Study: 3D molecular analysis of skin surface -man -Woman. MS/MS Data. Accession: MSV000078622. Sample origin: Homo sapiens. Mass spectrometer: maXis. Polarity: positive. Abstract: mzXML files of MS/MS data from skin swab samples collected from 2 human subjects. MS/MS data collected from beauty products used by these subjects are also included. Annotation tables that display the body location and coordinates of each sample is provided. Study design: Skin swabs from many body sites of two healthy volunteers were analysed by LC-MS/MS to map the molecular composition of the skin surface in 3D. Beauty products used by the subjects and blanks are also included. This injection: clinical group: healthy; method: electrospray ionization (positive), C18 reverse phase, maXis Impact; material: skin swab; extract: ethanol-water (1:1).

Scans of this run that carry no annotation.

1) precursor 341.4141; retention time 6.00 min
296.2900 100
339.2379 57
287.1368 54
106.0508 44
93.9116 42
321.6951 40
214.2024 39
339.3566 39
221.0542 38
238.1519 37

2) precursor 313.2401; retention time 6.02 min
296.2853 100
221.2294 91
298.3079 88
263.2711 82
271.1694 80
283.9564 79
259.8210 76
95.0920 74
125.0983 74
184.1044 71

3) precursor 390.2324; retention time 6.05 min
388.3341 100
349.1516 40
388.2346 38
361.6954 35
177.1166 30
195.0889 30
353.2672 29
367.1317 28
349.1294 27
241.1448 27

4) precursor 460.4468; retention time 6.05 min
281.1735 100
367.1545 91
386.1982 86
362.2406 84
193.9232 83
353.1512 81
268.2968 79
103.0552 78
312.3317 78
393.1436 76

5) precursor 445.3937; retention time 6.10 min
387.1206 100
271.1853 77
443.3446 76
296.1531 70
443.2751 66
167.0688 62
276.1630 62
427.2453 62
309.2225 61
111.1178 59

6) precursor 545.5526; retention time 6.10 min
396.3404 100
160.1320 62
543.3220 50
215.1327 42
398.3483 41
104.9953 37
142.1254 36
265.1661 35
166.0903 33
448.3339 33

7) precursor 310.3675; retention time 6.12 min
193.1142 100
276.8909 100
160.1292 98
137.0936 91
179.0999 83
281.2976 83
94.0641 77
249.2168 77
253.1847 77
143.1068 72

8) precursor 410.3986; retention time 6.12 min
371.1579 100
217.1102 83
390.2434 83
207.9718 77
133.1046 71
258.8397 64
303.9538 64
343.2206 64
366.3834 64
407.2547 63

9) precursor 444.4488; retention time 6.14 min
401.2124 100
376.1259 66
283.2592 65
211.1288 60
254.1415 59
145.0611 57
167.0788 55
197.2005 55
323.2278 53
389.1860 53

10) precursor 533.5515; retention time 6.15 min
384.3415 100
160.1321 64
531.3235 23
137.1027 22
253.8941 22
385.3452 19
356.6736 17
283.2651 16
387.1472 16
102.0632 15

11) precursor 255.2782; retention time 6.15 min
219.2047 100
209.0693 71
163.1512 70
208.1064 63
211.1982 61
211.9769 57
185.0473 56
167.1328 55
253.1210 55
126.9744 54

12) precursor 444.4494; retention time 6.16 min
338.1734 100
361.1759 100
311.1993 98
387.1205 98
346.6655 89
211.0309 87
231.9192 85
375.1354 80
237.1458 78
281.2493 78

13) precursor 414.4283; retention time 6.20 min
295.2599 100
296.2690 72
412.3485 72
357.1863 47
165.9342 42
251.2038 41
372.1555 41
412.2427 41
281.1465 41
357.1369 41

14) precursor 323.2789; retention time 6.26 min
99.0819 100
227.1796 97
284.2510 92
223.0443 81
209.0582 80
115.0560 76
163.0752 76
321.2355 76
285.1442 75
321.1959 71

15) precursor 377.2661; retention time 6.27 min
297.2387 100
298.2411 21
375.2516 16
299.2371 14
301.2400 10
145.0129 9
181.1217 9
279.1574 8
289.8920 8
149.9453 7

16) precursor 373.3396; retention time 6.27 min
371.3598 100
308.1631 53
334.6734 51
352.2122 51
326.1798 43
147.1246 42
297.2384 42
371.1663 42
119.0845 40
107.0711 39

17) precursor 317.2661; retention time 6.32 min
315.2262 100
205.1063 85
291.0350 81
135.1203 77
207.1091 77
281.1927 72
265.1532 65
109.1007 62
146.9027 57
315.1367 54

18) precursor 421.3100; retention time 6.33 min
365.1326 100
341.2663 86
215.1446 75
295.2223 69
418.7362 68
413.7707 65
419.1884 64
354.2580 63
376.9260 63
257.2031 60

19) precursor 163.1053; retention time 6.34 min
105.0341 100
105.9866 32
106.0368 28
119.0671 28
103.0569 25
132.0634 25
133.0762 24
116.9744 22
150.9632 22
163.1031 22

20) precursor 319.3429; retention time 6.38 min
317.2024 100
151.0932 41
277.2356 40
311.1046 34
127.1474 32
263.2254 31
133.0831 30
281.2494 28
211.0917 27
213.2164 27

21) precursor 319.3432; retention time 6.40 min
317.2108 100
258.1070 66
231.1893 57
190.0594 54
317.1180 53
98.9808 52
211.2133 51
288.1461 51
239.2005 48
242.1148 46

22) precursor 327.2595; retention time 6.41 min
312.3256 100
117.0562 77
200.0504 74
313.2035 62
289.1706 60
286.2743 58
263.1187 56
285.2718 56
275.3202 51
256.0139 49

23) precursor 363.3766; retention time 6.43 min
195.1221 100
361.2400 73
322.1486 70
196.1207 60
355.1723 58
133.0899 54
343.2464 54
266.1260 53
121.0995 49
319.1908 48

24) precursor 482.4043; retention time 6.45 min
283.2610 100
401.2627 38
402.3576 36
284.2605 29
225.1483 28
358.7067 26
244.0870 25
161.0964 24
209.1588 22
200.1461 22

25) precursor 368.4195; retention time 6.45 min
366.1330 100
329.2021 88
185.0801 69
345.1991 65
258.2062 61
350.3471 61
336.2661 60
123.1160 59
154.0992 58
296.0948 58

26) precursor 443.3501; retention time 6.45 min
363.3088 100
364.3124 44
195.1253 26
363.1512 20
245.1477 17
441.2984 17
441.2617 17
161.1267 15
201.0396 15
319.2941 15

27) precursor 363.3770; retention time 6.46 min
361.2430 100
164.0805 91
319.2016 89
254.1895 87
302.1470 87
292.2515 83
195.1216 79
201.1949 79
347.2808 79
217.2716 75

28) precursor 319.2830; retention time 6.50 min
301.1465 100
301.2121 98
186.0044 66
211.2014 62
203.1074 56
255.0691 56
261.1211 56
199.1169 54
279.1705 51
151.0878 50

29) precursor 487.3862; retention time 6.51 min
407.3316 100
239.1473 69
485.2847 46
133.0837 32
485.7887 29
408.3351 23
174.1385 19
442.2096 18
214.2257 18
213.2482 17

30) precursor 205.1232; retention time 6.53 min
149.0230 100
195.1131 58
131.9033 52
170.0918 50
186.9528 48
131.0043 37
189.1113 23
194.8492 20

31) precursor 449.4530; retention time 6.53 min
424.1736 100
186.0260 73
442.7802 72
449.4593 67
165.1042 62
390.2944 62
111.1324 60
173.0765 58
213.1406 58
341.1259 58

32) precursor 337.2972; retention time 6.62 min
323.3323 100
268.1461 85
135.0046 75
335.2744 75
271.1395 72
148.1281 71
107.0855 69
223.0978 69
255.1519 68
277.1826 68

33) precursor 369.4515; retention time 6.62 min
327.1924 100
324.3230 82
227.0836 70
341.1815 60
227.0596 58
245.1465 58
357.2083 56
276.9640 53
165.0353 52
193.1973 52

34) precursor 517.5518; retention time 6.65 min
160.1300 100
481.3437 55
245.1305 48
515.3101 48
146.0858 47
249.1474 47
384.3399 47
124.0760 42
102.0632 42
515.2518 42

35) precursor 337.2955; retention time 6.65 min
135.0020 100
135.0714 89
246.1098 79
293.1874 75
114.9043 72
194.9740 72
263.2410 72
335.1899 72
275.0887 70
289.2412 67

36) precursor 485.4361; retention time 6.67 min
359.2032 100
279.1971 53
254.1450 51
342.6825 49
450.3204 48
347.1249 47
431.1865 45
244.9781 44
388.2292 44
479.3163 44

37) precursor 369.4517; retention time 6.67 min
324.3260 100
325.1967 100
337.6980 95
268.2613 84
152.1120 78
221.2081 76
292.9560 76
134.0443 74
289.2686 71
331.1908 67

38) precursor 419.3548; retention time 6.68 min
417.3752 100
366.0749 23
416.3679 23
362.3302 22
244.2343 19
398.3203 19
217.0369 19
191.0759 19
145.0488 18
173.0713 18

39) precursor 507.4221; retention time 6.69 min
504.4247 100
309.2776 89
421.2197 82
183.0820 61
259.2048 61
505.1611 61
221.1638 60
494.2488 60
146.0956 58
500.3064 57

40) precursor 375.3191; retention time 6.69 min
373.2374 100
333.2112 85
373.3370 79
87.9202 73
341.7217 73
87.9632 69
246.0695 63
359.0723 63
373.2758 63
253.8913 62

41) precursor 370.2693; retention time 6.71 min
238.0456 100
311.2917 77
107.0690 74
149.0197 63
324.3249 62
241.0830 52
337.1642 50
185.0637 46
286.0958 45
291.2996 45

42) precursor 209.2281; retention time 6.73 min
191.1787 100
111.0823 31
192.1780 28
121.1128 19
163.1414 19
122.1025 18
110.9711 18
125.1315 18
95.0860 17
107.0814 16

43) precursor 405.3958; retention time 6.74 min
163.0575 100
403.2683 55
136.0774 45
196.0151 44
145.0517 42
254.1549 42
227.2037 40
230.1257 40
357.1928 40
130.9977 39

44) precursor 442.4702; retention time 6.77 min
309.2718 100
440.3244 82
209.1100 79
230.0833 76
127.0823 69
215.1940 67
143.1069 65
227.2006 61
265.2460 57
425.3183 57

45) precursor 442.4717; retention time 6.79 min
309.2765 100
440.3252 63
295.7835 54
340.1971 53
227.1586 47
232.1376 46
283.1182 46
311.3048 45
439.2746 45
440.2593 44

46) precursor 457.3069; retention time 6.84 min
142.9379 100
134.1181 51
443.9246 50
454.2844 49
116.0400 47
189.1662 45
353.2400 44
375.1932 43
251.1938 41
177.1214 40

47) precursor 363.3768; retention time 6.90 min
195.1206 100
281.2461 62
133.0821 57
361.2244 55
251.0892 52
145.9463 51
301.3015 49
196.1232 48
234.1760 48
281.2021 48

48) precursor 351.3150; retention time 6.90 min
343.3307 100
192.0478 97
256.7815 90
206.7908 89
304.0678 82
349.1901 82
310.2027 81
111.0778 79
331.3122 79
331.6650 74

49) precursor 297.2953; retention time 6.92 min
107.0854 100
243.2152 97
175.1484 95
256.1381 90
111.1178 88
236.2487 88
250.8437 82
153.1298 80
162.1336 78
256.2528 78

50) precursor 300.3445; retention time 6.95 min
283.2658 100
145.0848 45
243.1408 31
160.1330 25
234.9475 25
225.0907 23
239.2528 23
284.2620 20
298.1794 20
229.9263 19

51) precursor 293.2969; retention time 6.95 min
160.1335 100
151.1088 17
147.0835 15
198.1802 13
209.0869 12
123.1160 12
137.1262 12
161.0939 12
143.0854 11
199.1114 11

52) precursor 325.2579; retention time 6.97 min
157.1578 100
311.2625 89
255.2154 87
309.2750 87
323.1393 82
224.0678 80
137.1309 78
167.1100 78
220.8119 78
245.2150 76

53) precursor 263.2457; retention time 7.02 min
261.1267 100
254.1360 34
129.1164 29
142.1208 29
160.1316 26
98.0940 25
224.1098 24
181.1675 24
231.1353 23
138.1187 22

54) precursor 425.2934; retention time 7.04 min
423.2688 100
365.1908 94
385.1795 67
366.2235 50
188.1275 49
319.2443 47
339.1113 47
420.3014 46
184.2094 44
223.2047 44

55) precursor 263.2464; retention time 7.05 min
261.1328 100
129.1139 52
160.1296 37
167.1460 28
98.9729 26
199.1875 23
261.0344 21
142.1182 19
124.1228 18
245.2194 18

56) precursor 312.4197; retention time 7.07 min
293.2285 100
297.2600 100
171.0950 93
85.9995 92
133.1016 92
259.1182 88
135.0415 86
125.0957 85
123.1159 83
244.9220 81

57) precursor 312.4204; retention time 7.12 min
269.1854 100
213.8499 76
105.0726 75
135.1177 66
234.1670 63
269.0067 63
297.2736 58
183.1330 57
267.7808 57
310.2657 57

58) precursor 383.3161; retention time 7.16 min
107.0684 100
108.0720 74
303.2827 64
343.2757 64
321.1134 60
321.3132 58
381.3307 56
364.3306 50
219.1823 48
107.0380 46

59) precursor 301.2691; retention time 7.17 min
121.0622 100
219.2100 96
276.1858 91
181.1510 87
246.2286 87
245.2365 81
222.1769 77
213.1870 75
237.2161 75
283.2550 75

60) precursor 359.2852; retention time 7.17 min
357.2775 100
91.0537 87
173.0659 76
269.3038 70
317.2107 69
317.1637 68
170.9154 66
263.0507 65
352.1669 62
357.2266 61

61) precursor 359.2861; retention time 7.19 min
191.0758 100
240.1280 100
257.2639 100
146.1006 98
135.1134 93
318.1574 89
338.6938 85
184.1393 84
193.1863 84
357.2778 84

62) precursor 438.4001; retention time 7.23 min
421.3513 100
285.1768 40
257.2278 36
81.0547 35
282.1569 35
223.1464 32
289.2780 32
109.0940 32
215.0152 29
436.6906 29

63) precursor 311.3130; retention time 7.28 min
139.0084 100
246.9848 91
166.1182 88
206.1304 86
245.1991 84
98.9134 82
281.1488 82
218.9937 79
177.1608 77
99.0817 74

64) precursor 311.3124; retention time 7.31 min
161.1021 100
309.1308 88
141.0854 80
150.0693 74
278.0108 73
290.2913 73
155.1308 70
293.2759 70
247.2036 68
255.0369 64

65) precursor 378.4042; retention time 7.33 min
289.8578 100
336.3097 83
335.1538 81
173.1289 79
354.2016 72
129.0279 70
299.0641 70
289.2449 60
363.2702 60
376.3194 57

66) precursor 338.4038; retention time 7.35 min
336.2906 100
304.3153 85
219.2075 78
307.2209 78
301.0780 76
313.2075 74
142.1232 72
293.1678 71
322.3255 71
191.1698 66

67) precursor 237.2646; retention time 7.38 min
219.2091 100
123.1226 40
181.0546 33
202.0650 33
121.0973 31
165.9388 31
199.1141 28
208.0607 27
100.9565 26
114.9684 25

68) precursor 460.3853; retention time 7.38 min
458.4207 100
457.3409 55
420.2142 53
339.3234 50
334.2545 46
449.3159 38
286.7020 36
339.3434 36
458.3450 36
325.1344 35

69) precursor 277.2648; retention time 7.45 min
95.0885 100
167.1073 99
219.2043 93
117.0712 61
211.9713 59
217.1290 59
233.2483 58
105.0769 57
137.1244 54
135.1201 53

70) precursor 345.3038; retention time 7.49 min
199.9634 100
169.0503 84
224.0233 78
257.0725 78
133.0855 68
195.1051 66
264.2759 63
297.2949 63
326.3130 60
308.2611 56

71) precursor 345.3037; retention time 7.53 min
105.0359 100
281.1656 81
329.2379 81
109.1005 79
163.0699 78
327.2853 74
313.3124 67
315.8114 64
343.0919 64
167.1355 62

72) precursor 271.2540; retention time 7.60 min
156.0966 100
253.2130 97
198.1268 93
255.2147 85
247.2477 73
139.1141 68
148.9695 60
237.0568 53
100.9605 48
156.1140 37

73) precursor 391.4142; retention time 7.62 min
195.1229 100
389.3965 33
89.0563 31
371.2170 30
326.7541 29
329.2995 29
196.1231 25
223.1149 25
349.2817 25
370.2399 25

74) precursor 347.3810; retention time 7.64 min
151.0942 100
240.9448 30
133.0865 27
327.3043 26
345.1984 25
134.0899 23
168.0470 23
301.0626 23
304.2348 23
250.2475 23

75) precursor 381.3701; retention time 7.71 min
366.3317 100
245.1855 90
125.0572 86
306.2327 84
379.2477 83
147.1116 79
272.0757 79
113.0173 76
292.2668 71
150.9842 70

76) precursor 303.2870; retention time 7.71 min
301.1221 100
301.2000 44
241.1698 37
237.1842 21
148.9858 19

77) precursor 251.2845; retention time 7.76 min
234.2345 100
156.8949 86
223.1260 75
105.0721 73
129.1289 67
187.1422 67
232.0814 67
163.1529 60
231.2091 60
149.1343 56

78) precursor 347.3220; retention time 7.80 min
142.9489 100
219.8210 98
345.0868 92
110.9767 83
135.1194 83
257.2495 81
206.1780 79
145.1774 77
164.9602 77
289.2536 75

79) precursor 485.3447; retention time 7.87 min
482.3784 100
443.2970 81
483.3815 62
476.8246 57
405.3576 57
406.3786 55
343.2959 54
425.3363 54
151.1578 50
325.2652 48

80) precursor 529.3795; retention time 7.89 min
142.9387 100
200.1306 46
425.3173 44
353.2449 42
526.3621 42
301.1791 39
446.6594 39
479.0084 38
253.1387 37
199.1606 36

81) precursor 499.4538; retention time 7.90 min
497.3513 100
458.9311 88
496.3154 86
137.0694 59
473.1249 55
245.2227 54
279.7076 51
302.1988 51
241.1418 49
264.1347 49

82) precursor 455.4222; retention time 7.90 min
229.2161 100
331.2141 100
375.2908 100
149.9613 98
291.1924 89
376.2514 89
385.2758 87
432.8507 87
161.0296 83
272.2035 81

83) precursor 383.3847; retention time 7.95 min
338.3383 100
339.3446 58
381.2790 26
373.2851 21
328.3484 21
364.2890 21
97.1044 19
240.2342 19
256.2098 18
284.2424 17

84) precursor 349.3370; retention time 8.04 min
332.2039 100
347.2516 84
165.1059 80
347.2947 74
142.1245 72
141.8779 68
333.1949 54
347.8242 42
311.2396 36
346.7783 24

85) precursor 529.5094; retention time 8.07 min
171.7977 100
350.1961 92
487.3113 90
513.3812 90
402.6870 87
480.2990 85
278.2122 84
288.1952 84
197.2165 82
364.7947 79

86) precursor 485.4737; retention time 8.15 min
483.4224 100
286.2154 98
269.1980 94
232.1361 92
394.4037 92
471.5597 92
412.7244 88
477.0727 83
193.1269 81
349.2731 81

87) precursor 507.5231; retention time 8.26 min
505.3526 100
283.1755 76
177.1101 68
311.2950 58
381.2935 48
487.2793 47
264.1893 42
258.2552 41
285.1854 40
333.1904 40

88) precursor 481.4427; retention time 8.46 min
479.3609 100
463.0457 95
302.2332 75
394.7629 75
192.0386 69
475.5823 69
195.1258 67
177.1254 65
460.0699 65
292.8417 64

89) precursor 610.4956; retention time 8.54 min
576.3824 100
576.8915 79
577.3799 72
608.4230 55
575.7095 33
454.3093 31
576.4355 30
606.9055 30
554.3796 30
607.8810 29

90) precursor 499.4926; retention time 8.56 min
497.3503 100
458.9337 60
269.1494 58
279.2009 58
497.1754 56
117.0879 54
301.2703 54
465.3388 54
372.6708 52
188.1266 50

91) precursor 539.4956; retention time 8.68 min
377.2097 100
252.2659 86
272.1875 63
300.8101 63
192.1051 61
536.6951 58
333.2023 57
444.2827 56
111.1151 55
249.2313 55

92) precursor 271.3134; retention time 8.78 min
243.2296 100
244.2329 34
261.2401 23
242.2158 17
205.1964 16
165.1725 15
241.2102 15
134.9993 14
128.9776 14
202.1914 13

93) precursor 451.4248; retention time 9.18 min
187.8885 100
381.2958 100
449.3460 94
314.9948 92
296.9079 90
413.2653 89
185.9432 83
174.9863 81
339.1817 79
135.0011 77

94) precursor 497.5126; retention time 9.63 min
226.9510 100
495.2469 70
467.2657 56
146.1142 55
495.3856 53
454.9120 52
446.1977 51
196.9624 49
359.0140 47
269.1844 46

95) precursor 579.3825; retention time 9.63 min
164.9195 100
442.8286 13
166.9187 12
131.8661 11
210.9244 11
575.9103 11
576.4100 10
511.2767 9
296.2646 9
131.0698 9

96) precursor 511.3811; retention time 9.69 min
142.9370 100
144.9339 14
509.3661 7
109.0977 7
236.0513 7
508.2690 7
508.5984 7
456.0279 6
143.9343 6
309.9974 6

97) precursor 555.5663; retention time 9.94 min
142.9376 100
267.1764 75
365.7821 74
135.1166 65
117.1024 64
553.9285 63
552.9172 59
314.9907 55
490.7640 52
144.9314 51

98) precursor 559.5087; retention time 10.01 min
360.7538 100
557.3425 98
136.0019 96
491.9164 88
557.3916 81
491.9605 79
215.1281 75
427.1638 73
423.9616 71
294.9089 67

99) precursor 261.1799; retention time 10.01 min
107.9658 100
217.1526 89
259.0715 71

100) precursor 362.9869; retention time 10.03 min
226.9481 100
309.2863 48
129.9531 43
158.9251 41
90.9778 38
360.2543 38
361.1463 37
361.2030 37
278.9388 32
360.3525 30

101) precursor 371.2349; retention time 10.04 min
369.3831 100
369.4239 26
161.7983 25
145.0982 23
241.9460 22
356.0708 21
221.2216 19
369.3009 19
109.0978 18
325.3347 18

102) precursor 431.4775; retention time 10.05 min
311.2924 100
312.2955 61
429.3159 58
310.2760 48
428.3638 45
295.7882 35
107.0806 32
363.2832 32
372.1632 30
294.9366 30

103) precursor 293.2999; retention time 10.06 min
160.1331 100
226.9499 10
117.9635 9
161.1300 9
187.0168 7
221.1711 7
273.2188 6
160.0059 6
158.9629 6
142.1217 6

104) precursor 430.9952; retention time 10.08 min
226.9499 100
429.2477 65
207.9527 40
428.3719 26
90.9739 26
429.3788 25
230.0117 24
158.9615 23
294.9836 23
429.4159 20

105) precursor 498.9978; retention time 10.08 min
226.9472 100
294.9358 55
496.3235 48
235.1955 45
381.2659 37
362.9219 36
458.9513 35
315.2890 32
366.0716 28
411.1801 28

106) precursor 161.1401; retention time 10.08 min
108.0814 100
147.0927 94
146.0798 92
104.0484 89
130.0641 89
95.0695 87
145.0745 87
118.0649 83
106.0552 77
121.0853 77

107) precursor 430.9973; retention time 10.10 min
226.9500 100
171.0235 20
197.9713 18
429.3141 17
158.9578 15
294.9361 15
428.3201 15
215.0550 13
390.0202 12
130.0484 10

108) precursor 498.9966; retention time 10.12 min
226.9514 100
158.9629 15
75.0653 15
335.0385 14
362.9310 14
497.3172 12
227.9523 12
266.1469 12
270.9702 11
392.1456 11
